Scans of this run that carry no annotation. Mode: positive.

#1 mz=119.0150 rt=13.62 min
strong (>30%): 74.8895 83.9300 108.0180 109.0149 119.0116
medium (5-30%): 87.0035 94.9450 95.0321 96.9937 102.9714 108.9592 113.9651

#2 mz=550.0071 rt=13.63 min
strong (>30%): 526.9941
medium (5-30%): 115.9601 133.9711 296.7966 321.9274 404.8206 447.3741 491.7848 497.8774 525.9905 526.5031 527.4984 527.9910 537.4928 537.9975 538.4426 538.4991 539.4917

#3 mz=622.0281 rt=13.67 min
strong (>30%): 622.0307
medium (5-30%): 351.9702 540.0069 558.0148
weak (<5%): 227.9519 245.9423 267.9502 274.9271 287.9508 291.9384 331.9563 332.9411 337.2757 393.9698 413.9828 451.8030 477.9844 569.7488

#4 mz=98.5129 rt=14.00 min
strong (>30%): 87.0052 96.0098
medium (5-30%): 78.0010 86.0067 87.0637 90.9534 93.1319

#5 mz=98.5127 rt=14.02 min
strong (>30%): 87.0048 96.0096
medium (5-30%): 77.9985 97.0118
weak (<5%): 86.0082 90.9491 96.0757

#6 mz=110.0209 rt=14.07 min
strong (>30%): 87.0051 96.0098
medium (5-30%): 78.0030 99.0127 105.0160 110.0229
weak (<5%): 87.0998 90.9483 98.0146

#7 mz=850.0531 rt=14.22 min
strong (>30%): 807.9982 850.0573
medium (5-30%): 227.9277 268.0053 441.9092 451.9532 522.2789 563.9669 571.2239 632.7865 675.9818 695.9795 789.2598 806.0322 808.0651 808.9697 809.0170 810.0092

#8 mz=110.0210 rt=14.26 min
strong (>30%): 87.0057 96.0108
medium (5-30%): 89.0102 95.0151 99.0143 99.9514 105.0168 106.0165
weak (<5%): 82.9970 98.0167 108.0213

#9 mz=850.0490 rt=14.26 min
strong (>30%): 808.0021 850.0442
medium (5-30%): 135.0091 245.9374 319.9398 339.9409 353.9224 412.9564 549.4041 563.9700 578.4452 590.7971 675.9944 735.2524 794.5398 807.7906 808.9866 839.5812

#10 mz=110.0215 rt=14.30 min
strong (>30%): 87.0051 96.0096 99.0131
medium (5-30%): 82.9955 86.0060 87.0961 95.0121 98.0159 99.9532 100.0120 105.0158 108.0176
weak (<5%): 97.8781

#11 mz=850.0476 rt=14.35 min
strong (>30%): 808.0090 850.0440
medium (5-30%): 175.9879 243.9445 245.9402 254.9776 256.9072 272.8907 411.9441 431.9447 514.2811 675.9948 733.0295 736.2433 807.8557 807.9332 808.1015 809.0064

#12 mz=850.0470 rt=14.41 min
strong (>30%): 807.9983
medium (5-30%): 241.9527 245.9449 299.9299 460.0026 482.2792 522.6241 523.9368 536.6110 543.9727 563.9626 606.5917 635.9668 675.9957 706.3018 807.8713 809.0023 810.0168

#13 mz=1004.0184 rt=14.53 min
strong (>30%): 943.9932
medium (5-30%): 86.0598 321.9353 441.6903 635.6462 765.8214 852.2713 861.3092 943.9191 944.0602 944.9746
weak (<5%): 380.8460 457.2466 673.5488 677.9554 823.8008 852.1392 888.5452

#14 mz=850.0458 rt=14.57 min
strong (>30%): 807.9986 850.0375
medium (5-30%): 230.9242 233.0799 290.9848 427.9356 582.9777 681.7458 693.9913 710.9272 739.8011 776.8118 807.8543 807.9111 808.7065 808.8426 809.0048
weak (<5%): 153.9789

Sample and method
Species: Mus musculus
MS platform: maXis
Study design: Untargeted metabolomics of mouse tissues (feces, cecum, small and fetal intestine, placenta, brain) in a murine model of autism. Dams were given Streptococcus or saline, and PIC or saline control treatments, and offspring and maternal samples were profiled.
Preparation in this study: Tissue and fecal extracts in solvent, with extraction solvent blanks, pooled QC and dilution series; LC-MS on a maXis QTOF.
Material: placenta
Treatment: control with PIC
Study: CalTech murine model autism study
Tags: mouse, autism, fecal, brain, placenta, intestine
